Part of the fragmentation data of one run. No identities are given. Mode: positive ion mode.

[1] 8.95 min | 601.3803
ms2 = [(601.3785, 100), (599.4427, 8), (598.4695, 5), (164.0121, 5), (233.1944, 3), (121.0663, 3), (523.2750, 2), (465.2154, 2), (311.1899, 2)]

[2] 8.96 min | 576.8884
ms2 = [(233.1950, 100), (121.0670, 84), (557.4666, 65), (277.2232, 45), (407.2145, 45), (234.1997, 41), (133.1041, 37), (93.0719, 35), (279.2384, 29), (289.1768, 27), (389.3505, 27), (103.0538, 25), (447.2686, 24), (149.1003, 24), (147.0830, 23), (171.1111, 21), (558.4741, 20), (175.1528, 20), (465.2234, 20), (321.2628, 19), (559.4776, 19), (67.0539, 17), (265.2224, 17), (559.3964, 16), (219.2140, 16)]

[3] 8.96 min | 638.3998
ms2 = [(638.3976, 100), (599.4447, 7), (636.1678, 4), (635.1497, 4), (451.2412, 3), (233.1970, 3), (407.2144, 3), (121.0640, 3), (601.3627, 2), (355.2740, 2)]

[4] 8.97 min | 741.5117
ms2 = [(741.5101, 100), (599.4427, 9), (600.4447, 4), (325.2293, 1), (739.4982, 1), (306.2854, 1), (601.4562, 1), (281.0540, 1), (602.4390, 1), (620.4576, 1)]

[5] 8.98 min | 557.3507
ms2 = [(557.3506, 100), (233.1948, 2), (147.0854, 1), (463.2714, 1), (419.2550, 1), (407.2187, 1), (281.0620, 1), (81.0719, 1), (164.0123, 1), (121.0696, 1), (507.3125, 1), (234.1966, 1), (163.1170, 1), (201.1636, 1), (111.0437, 1), (329.2555, 1), (361.2448, 1)]

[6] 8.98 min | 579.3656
ms2 = [(579.3656, 100), (234.1993, 3), (121.0663, 3), (277.2195, 3), (233.1944, 3), (175.1500, 3), (559.4055, 2), (133.0899, 2), (184.8948, 2)]

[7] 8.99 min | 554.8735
ms2 = [(236.2437, 100), (551.6469, 82), (233.1965, 80), (109.1040, 77), (553.3184, 72), (147.0849, 71), (223.0735, 69), (510.2589, 69), (121.0675, 68), (225.0495, 58), (355.0779, 58), (284.8210, 54)]

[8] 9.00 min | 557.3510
ms2 = [(557.3507, 100), (223.0676, 3), (356.0786, 3), (236.2417, 3), (147.0827, 2), (97.1018, 2), (464.2811, 2), (309.2900, 2), (331.2738, 2), (555.4423, 2)]

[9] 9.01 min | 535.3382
ms2 = [(535.3360, 100), (397.3963, 4), (282.2861, 3), (142.0285, 3), (175.1507, 2), (233.1972, 2), (165.0944, 2), (121.0690, 2), (147.1215, 2), (201.1684, 2), (256.2744, 2), (495.3125, 1), (189.1670, 1), (184.8941, 1), (95.0886, 1), (299.3129, 1), (149.1372, 1), (223.0660, 1)]

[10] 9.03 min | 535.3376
ms2 = [(535.3364, 100), (495.3147, 44), (496.3170, 13), (282.2864, 10), (142.0306, 9), (397.3929, 8), (398.3941, 7), (233.1944, 4), (507.3056, 3), (257.2392, 3), (463.2829, 3), (362.2103, 3)]

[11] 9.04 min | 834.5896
ms2 = [(834.5907, 100), (361.2440, 3), (831.5754, 2), (814.6200, 2), (254.2168, 1), (574.5273, 1), (832.5912, 1), (830.5783, 1), (255.2162, 1), (669.4399, 1), (663.5493, 1), (776.5341, 1)]

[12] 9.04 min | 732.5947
ms2 = [(414.3105, 100), (415.3129, 32), (339.2757, 22), (321.2661, 9), (215.1822, 6), (158.0874, 4), (340.2831, 4), (432.3192, 4), (416.3176, 4), (229.1637, 3), (304.1992, 3), (201.1672, 3), (306.2140, 3), (266.1785, 3), (149.1369, 3), (161.1351, 3), (318.2155, 2), (311.2808, 2), (147.1184, 2), (184.0766, 2), (175.1488, 2), (283.2729, 2), (212.1344, 2), (217.2015, 2)]

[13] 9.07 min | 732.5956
ms2 = [(414.3107, 100), (415.3144, 30), (339.2767, 17), (340.2796, 10), (215.1840, 10), (321.2697, 9), (184.0767, 8), (416.3160, 6), (337.2619, 6), (201.1685, 6), (147.1226, 6), (729.5612, 6), (211.1531, 5), (158.0834, 4), (199.1730, 4), (161.1354, 4), (149.1368, 4), (243.1746, 4), (229.2009, 4), (306.2080, 4), (229.1647, 4), (216.1924, 4), (81.0692, 3), (730.5221, 3), (729.4193, 3), (225.1700, 3), (311.2810, 3), (669.4294, 3), (332.2306, 3), (203.1510, 3), (252.1755, 3)]

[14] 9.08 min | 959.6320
ms2 = [(959.6306, 100), (955.6808, 1), (264.2734, 1), (956.6962, 1), (165.0981, 1), (622.6273, 1), (277.2249, 1), (623.6339, 1)]

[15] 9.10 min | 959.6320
ms2 = [(959.6285, 100), (222.8840, 4), (142.9425, 2), (956.6149, 2)]

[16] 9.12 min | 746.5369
ms2 = [(746.5366, 100), (164.9262, 3), (222.8879, 1), (369.3614, 1), (255.2177, 1), (224.8805, 1), (464.2928, 1), (254.2172, 1), (184.0780, 1)]

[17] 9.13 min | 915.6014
ms2 = [(915.6011, 100), (449.2563, 1), (233.1980, 1)]

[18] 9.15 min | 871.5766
ms2 = [(871.5740, 100), (868.7009, 2), (869.6963, 2), (164.9238, 1), (868.5884, 1), (321.2482, 1)]

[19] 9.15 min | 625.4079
ms2 = [(622.0431, 100), (623.0475, 23), (625.4071, 13), (540.0190, 11), (478.0007, 6), (558.0294, 4), (541.0206, 3), (476.0056, 3), (393.9774, 3), (455.9978, 2), (413.9864, 2)]

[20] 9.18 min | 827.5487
ms2 = [(827.5480, 100), (566.5675, 2), (191.1073, 1), (650.6612, 1), (164.9229, 1), (668.6799, 1), (222.8788, 1)]

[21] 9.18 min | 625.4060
ms2 = [(622.0434, 100), (623.0459, 23), (625.4073, 13), (540.0188, 12), (477.9989, 5), (558.0311, 4), (476.0043, 3), (393.9803, 3), (455.9984, 3), (541.0206, 2)]

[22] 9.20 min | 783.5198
ms2 = [(783.5198, 100), (524.5150, 4), (525.5153, 2), (780.5636, 1), (464.2937, 1), (606.6301, 1), (522.5093, 1), (502.2687, 1), (486.2796, 1), (607.6337, 1)]

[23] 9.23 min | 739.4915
ms2 = [(739.4938, 100), (736.5468, 4), (164.9231, 3), (737.5533, 2), (445.3365, 1), (671.4937, 1), (737.7297, 1), (135.1217, 1), (242.8533, 1)]

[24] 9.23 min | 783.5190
ms2 = [(783.5189, 100), (524.5140, 11), (525.5117, 6), (606.6285, 3), (780.5208, 3), (148.0061, 3), (523.5106, 2), (526.5178, 2), (607.6320, 2), (464.2879, 2), (486.2637, 2), (95.0826, 2), (184.0785, 2), (713.4637, 2), (187.0428, 2), (454.3107, 2), (522.4953, 1)]

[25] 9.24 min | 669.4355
ms2 = [(669.4331, 100), (666.6374, 3), (401.3076, 2), (667.4084, 2), (357.2834, 2), (337.2590, 2), (135.1183, 2), (145.1012, 2), (175.1488, 2), (257.2037, 2), (279.2335, 2), (319.2295, 2), (277.2200, 2)]

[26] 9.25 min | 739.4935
ms2 = [(739.4921, 100), (736.5500, 5), (164.9210, 3), (737.5485, 3), (414.3094, 1), (736.4827, 1), (401.3036, 1), (621.4572, 1), (215.1789, 1), (337.2639, 1)]

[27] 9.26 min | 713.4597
ms2 = [(713.4604, 100), (262.2578, 12), (412.2886, 5), (401.3098, 5), (158.0869, 4), (414.3111, 4), (516.4783, 4), (534.5021, 3), (427.3256, 3), (164.9226, 3), (677.4980, 3), (145.1039, 3), (341.2192, 3), (109.1053, 3), (711.5264, 3), (710.5366, 2), (147.1194, 2), (355.2695, 2), (710.1707, 2), (694.5992, 2)]

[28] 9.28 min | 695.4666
ms2 = [(695.4637, 100), (414.3092, 25), (339.2742, 9), (415.3118, 8), (215.1842, 6), (693.5176, 6), (158.0848, 5), (412.2952, 5), (321.2678, 4), (229.1650, 3), (306.2842, 3), (201.1675, 3), (243.2156, 3), (159.1212, 3), (416.3141, 2), (340.2772, 2), (175.1525, 2), (558.4961, 2), (147.1203, 2), (413.2847, 2), (692.5260, 2), (266.1815, 2), (332.2320, 2), (161.1365, 1), (198.1176, 1), (318.2143, 1), (319.2334, 1), (213.1669, 1), (133.1082, 1), (306.2133, 1), (656.4733, 1), (252.1660, 1), (283.2577, 1), (229.1950, 1), (401.3135, 1), (149.1360, 1)]

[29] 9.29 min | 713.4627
ms2 = [(713.4600, 100), (710.1803, 27), (711.1822, 24), (427.3224, 8), (414.3083, 4), (711.4487, 4), (337.2593, 4), (428.3239, 4), (536.5118, 3), (412.2917, 3), (158.0865, 3), (277.2267, 3), (339.2726, 2), (413.3047, 2)]

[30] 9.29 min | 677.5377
ms2 = [(538.5318, 100), (536.5179, 69), (537.5202, 32), (539.5335, 27), (326.3100, 7), (357.2856, 5), (540.5406, 5), (312.2976, 5), (675.5410, 4), (358.2950, 4), (520.5468, 4), (294.2845, 3), (284.3027, 3), (427.3269, 3), (266.2896, 3), (252.2771, 3), (674.5121, 3), (142.9407, 3), (518.5099, 3), (313.2982, 3), (109.1023, 2), (267.2438, 2), (253.2234, 2)]

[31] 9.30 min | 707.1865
ms2 = [(707.1855, 100), (357.0774, 16), (356.0838, 9), (355.0806, 7), (299.0718, 6), (281.0560, 6), (283.0551, 6), (224.0729, 5), (358.0812, 5), (373.1063, 5), (361.0367, 4), (223.0666, 4), (343.0235, 4), (300.0686, 4), (371.1093, 3), (341.0300, 3), (269.0028, 3), (225.0655, 3), (133.0883, 3), (566.5718, 3), (267.0025, 3), (427.3167, 3), (431.0966, 3), (207.0344, 2), (282.0561, 2), (159.1219, 2), (147.0684, 2), (284.0518, 2), (359.0361, 2), (428.3354, 2), (342.0263, 2), (360.0352, 2), (233.1973, 2), (297.0911, 2), (150.0490, 2), (164.9247, 2)]

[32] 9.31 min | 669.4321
ms2 = [(669.4343, 100), (355.2705, 19), (357.2856, 5), (341.0287, 5), (356.2761, 4), (359.0385, 3), (337.2606, 3), (319.2402, 3), (281.0616, 3), (147.0691, 3), (342.0274, 3), (285.0200, 2), (343.0244, 2), (355.0733, 2), (133.1031, 2), (360.0361, 2), (247.1738, 2), (201.1689, 2), (185.1386, 2), (373.2846, 2), (213.1710, 2), (149.0495, 1), (144.0688, 1), (339.2798, 1), (402.9964, 1), (221.0933, 1), (227.1852, 1), (637.5269, 1)]

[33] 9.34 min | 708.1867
ms2 = [(708.1844, 100), (414.3107, 58), (415.3096, 14), (339.2773, 14), (277.2257, 12), (356.0869, 12), (566.5604, 11), (357.0804, 9), (321.2599, 8), (147.1184, 8), (149.0496, 7), (223.0654, 6), (133.0877, 6), (281.0574, 6), (567.5642, 6), (133.1050, 6), (337.2576, 6), (158.0841, 5), (355.2682, 5), (705.5069, 5), (313.2811, 5), (412.2946, 5), (211.1513, 5), (428.2799, 5), (427.3232, 5), (233.1689, 5), (159.1247, 5), (229.2016, 5), (344.0230, 5), (227.1865, 5), (706.5233, 5), (145.1048, 5), (361.0410, 5), (299.0650, 4), (223.1536, 4), (269.0044, 4)]

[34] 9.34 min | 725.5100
ms2 = [(725.5125, 100), (723.5225, 3), (722.5243, 2), (433.3025, 1), (341.2112, 1), (668.1361, 1), (667.8101, 1), (278.2216, 1)]

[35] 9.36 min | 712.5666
ms2 = [(414.3099, 100), (339.2760, 40), (415.3144, 31), (710.1855, 27), (321.2619, 24), (536.5189, 23), (709.1802, 21), (215.1834, 17), (340.2808, 13), (135.1194, 10), (203.1848, 9), (158.0824, 9), (224.1328, 9), (229.1638, 9), (201.1662, 9), (416.3195, 9), (121.1033, 8), (337.2609, 7), (282.2798, 7), (161.1348, 7), (309.2639, 7), (213.1674, 7), (229.2007, 7), (322.2708, 7), (278.1800, 7), (119.0898, 6), (428.2894, 6), (537.5178, 6), (211.1496, 6), (311.2775, 6), (147.1189, 6), (412.2943, 6), (252.1642, 5), (250.1488, 5), (243.1793, 5), (199.1517, 5)]

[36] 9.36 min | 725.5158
ms2 = [(725.5125, 100), (723.5140, 8), (722.4901, 5), (264.2757, 4), (414.3129, 4), (213.1667, 4), (341.3091, 3), (669.4359, 3), (412.2936, 3), (142.9449, 3), (357.2829, 3)]

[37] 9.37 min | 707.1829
ms2 = [(707.1850, 100), (414.3106, 33), (356.0794, 14), (355.0754, 14), (357.0782, 13), (567.5682, 11), (215.1886, 11), (566.5630, 11), (339.2782, 10), (705.4655, 8), (321.2642, 8), (428.2935, 7), (223.0698, 7), (431.1004, 7), (89.0617, 7), (705.6448, 6), (355.2690, 6), (233.1913, 5), (704.6190, 5), (149.1347, 5), (177.1269, 5), (281.0578, 5), (625.4145, 5)]

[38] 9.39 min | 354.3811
ms2 = [(354.3802, 100), (284.3022, 58), (285.3021, 8), (109.1033, 5)]

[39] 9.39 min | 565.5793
ms2 = [(310.3171, 100), (282.2848, 76), (327.3444, 25), (283.2884, 20), (311.3187, 19), (299.3083, 18), (281.3019, 16), (309.3332, 10), (142.9408, 8), (565.5753, 6), (328.3461, 4), (300.3143, 3), (427.3289, 3), (184.8918, 3), (312.3242, 2)]

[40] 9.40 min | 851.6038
ms2 = [(851.6050, 100), (227.2036, 5), (228.2130, 2), (849.5690, 1), (668.6581, 1), (677.4952, 1), (177.1664, 1)]

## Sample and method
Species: Homo sapiens
Acquired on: maXis
Preparation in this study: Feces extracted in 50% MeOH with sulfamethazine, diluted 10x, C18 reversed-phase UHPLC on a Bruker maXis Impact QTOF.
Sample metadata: material: feces; extract: 50% methanol; clinical group: HIV infection with opioid and methamphetamine addiction; method: C18 RP-UHPLC, Bruker maXis Impact; treatment: with buffer
Project: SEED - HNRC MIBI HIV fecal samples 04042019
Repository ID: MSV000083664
